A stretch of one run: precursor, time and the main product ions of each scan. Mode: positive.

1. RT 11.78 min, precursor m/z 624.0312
331.9547	20
393.9708	25
413.9754	20
455.9879	22
475.9939	31
477.9906	51
540.0050	110
558.0162	46
622.0281	999

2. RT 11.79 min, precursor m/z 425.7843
124.9970	182
162.9459	208
163.0135	278
181.0241	278
184.0732	357
295.1967	254
296.1959	276
321.2246	190
323.2224	335
345.2085	999
346.2086	387
361.2123	232
363.2210	198
365.2443	172

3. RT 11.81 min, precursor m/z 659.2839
126.0535	122
184.0711	118
264.2723	149
274.0973	118
311.0193	114
397.1614	116
425.0241	131
430.7174	124
452.2428	157
462.0208	157
562.9297	141
603.5122	116
637.8242	124
659.2910	999

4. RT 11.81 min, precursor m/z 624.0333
393.9727	31
413.9786	31
415.9713	31
455.9866	25
475.9917	44
477.9872	69
540.0070	125
541.0115	27
558.0144	45
622.0284	999
624.0317	36

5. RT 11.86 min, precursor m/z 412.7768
110.9743	70
124.9988	148
147.1131	66
163.0145	162
319.1941	676
320.2006	109
323.2195	199
337.2050	999
338.2096	179
339.2094	88
341.2358	147
343.1938	108
355.2220	86
359.2471	82

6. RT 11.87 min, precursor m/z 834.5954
146.9827	295
184.0730	999
341.2043	133
502.3135	148
504.3558	140
526.2040	145
575.5082	134
576.5063	215
649.5089	140
651.5329	239
652.5227	212
775.5433	355
776.5365	198
834.5870	544

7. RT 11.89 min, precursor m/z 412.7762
105.0046	90
124.9983	130
163.0136	271
181.0248	161
184.0738	80
319.1932	915
320.1953	187
321.2090	88
323.2292	79
337.2047	999
338.2063	360
341.2311	191
343.1955	100
359.2484	148

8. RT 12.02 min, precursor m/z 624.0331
393.9702	36
413.9789	21
455.9861	23
475.9955	23
477.9862	49
540.0062	109
558.0189	52
622.0289	999
624.0321	26

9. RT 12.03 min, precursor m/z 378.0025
124.9990	191
156.9820	89
165.9948	91
179.1856	97
184.0737	999
264.2662	667
265.2775	114
269.1705	104
285.1016	89
296.8848	83
313.2149	91
323.8404	93
331.2155	118
363.9290	83

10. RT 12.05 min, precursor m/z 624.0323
393.9729	22
413.9764	22
455.9872	29
475.9902	32
477.9890	37
540.0063	131
541.0058	32
558.0137	46
622.0292	999
624.0310	34

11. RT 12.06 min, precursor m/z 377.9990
121.0104	114
124.9979	179
135.1198	116
184.0729	999
191.0387	112
261.1531	89
264.2689	738
265.2735	377
274.8291	94
295.1977	148
315.0830	94
338.8409	112
353.2602	112
354.2543	99

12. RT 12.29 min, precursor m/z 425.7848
104.1031	156
144.9941	132
162.9416	209
163.0146	135
181.0245	135
184.0763	381
189.0250	138
222.0222	159
331.2146	160
345.2085	999
346.2144	228
363.2167	264
364.2237	232
373.2509	220

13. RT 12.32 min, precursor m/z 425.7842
124.9997	268
162.9454	190
163.0154	271
181.0253	189
184.0733	404
264.2677	195
323.2253	194
341.2386	342
343.1977	367
345.2112	999
346.2136	241
363.2207	597
364.2245	245
416.2992	205

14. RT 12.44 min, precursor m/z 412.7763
125.0044	255
162.9511	236
163.0135	401
166.0678	246
181.0274	213
184.0791	369
295.1908	239
313.2082	297
319.1931	929
335.1726	271
337.2048	999
338.2081	211
349.8940	199
361.2014	287

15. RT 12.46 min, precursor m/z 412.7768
162.9507	122
163.0157	277
163.9574	103
180.9593	121
181.0288	143
184.0751	140
319.1924	999
320.1982	168
337.2059	692
338.2046	225
341.2361	373
343.1936	185
355.2113	168
359.2496	192

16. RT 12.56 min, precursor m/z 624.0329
393.9716	20
413.9753	22
415.9678	26
455.9853	36
475.9914	29
477.9877	65
540.0048	125
558.0138	57
622.0289	999
624.0364	22

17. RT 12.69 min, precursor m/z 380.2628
97.0602	93
104.1051	113
166.0606	140
184.0730	999
185.0777	131
189.8987	106
201.0443	91
215.1676	128
236.2397	95
264.1882	126
264.2681	824
265.2690	165
295.3026	93
313.3323	91

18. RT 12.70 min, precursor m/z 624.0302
393.9720	31
413.9770	23
415.9695	22
455.9876	30
475.9945	29
477.9900	46
540.0052	131
558.0182	50
622.0288	999
624.0322	22

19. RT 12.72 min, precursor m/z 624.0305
393.9719	44
413.9795	28
415.9694	24
455.9877	32
475.9921	34
477.9886	64
540.0051	129
558.0143	57
622.0292	999
624.0340	31

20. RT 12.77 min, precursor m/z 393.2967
166.9424	64
184.0757	443
185.0775	63
262.2545	436
263.2544	72
281.1734	79
295.2003	69
303.2350	61
313.2048	101
334.2190	69
341.3073	65
364.2710	66
371.2579	63
393.2974	999

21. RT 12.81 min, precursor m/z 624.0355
393.9693	40
413.9769	30
415.9736	22
455.9883	41
475.9926	28
477.9871	59
540.0057	159
541.0071	25
558.0186	40
622.0285	999
624.0350	23

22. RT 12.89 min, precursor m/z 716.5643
184.0733	999
204.0905	75
247.2399	77
252.2657	308
253.2684	107
264.2686	890
265.2704	237
282.2770	183
283.2825	94
518.4933	227
519.5015	93
536.5030	224
698.5599	95
699.5593	73

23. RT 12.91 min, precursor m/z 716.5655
124.9975	74
184.0736	999
204.0846	82
252.2709	143
264.2685	367
265.2716	101
337.2749	62
506.4747	75
506.5001	68
518.4929	172
519.4959	63
520.5072	63
536.4952	125
698.5477	68

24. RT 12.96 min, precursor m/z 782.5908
124.9990	27
146.9819	121
184.0734	999
185.0753	37
361.2743	28
579.5271	38
597.4837	39
598.5550	28
601.5171	34
641.5829	110
642.5820	57
725.5053	34
726.5112	26
780.5469	37

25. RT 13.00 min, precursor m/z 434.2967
98.9842	125
163.0129	157
184.0727	999
196.1252	121
199.0766	123
236.0531	132
258.0022	153
264.2667	241
270.0142	269
303.1516	134
321.2227	145
323.2175	121
348.1875	125
393.3010	128

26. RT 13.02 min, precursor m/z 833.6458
146.9807	156
184.0728	999
185.0770	67
649.5204	60
650.5179	80
650.5768	189
651.5294	183
651.5823	121
652.5330	83
774.5709	130
775.5474	115
776.5154	65
776.5682	62
833.6432	198

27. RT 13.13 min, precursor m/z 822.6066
124.9970	70
146.9834	302
184.0730	999
185.0694	64
617.5541	59
622.4932	72
638.5801	61
639.5377	81
650.5753	62
762.5894	64
763.5097	126
773.5125	56
820.6092	56
822.6116	239

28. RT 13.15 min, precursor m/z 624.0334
331.9504	23
393.9712	38
413.9754	22
455.9852	28
475.9923	32
477.9903	56
540.0055	123
558.0135	52
622.0280	999
624.0307	24

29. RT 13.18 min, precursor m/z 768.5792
146.9814	94
184.0732	999
185.0770	44
186.0766	105
563.5429	48
564.5430	51
623.5055	48
624.5076	212
625.4998	87
626.5248	53
707.4773	46
709.5098	180
766.5596	96
768.5825	136

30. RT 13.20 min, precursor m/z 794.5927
146.9811	87
184.0730	999
185.0761	89
186.0744	143
313.2815	51
361.2775	61
611.5246	67
612.5702	62
650.5186	83
650.6144	62
735.5221	246
736.5310	66
792.5901	77
794.5963	167

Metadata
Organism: Mus musculus
MS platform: maXis
Preparation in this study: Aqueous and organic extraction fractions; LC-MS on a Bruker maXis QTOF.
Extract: aqueous
Data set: Mouse dataset
Tags: Mouse
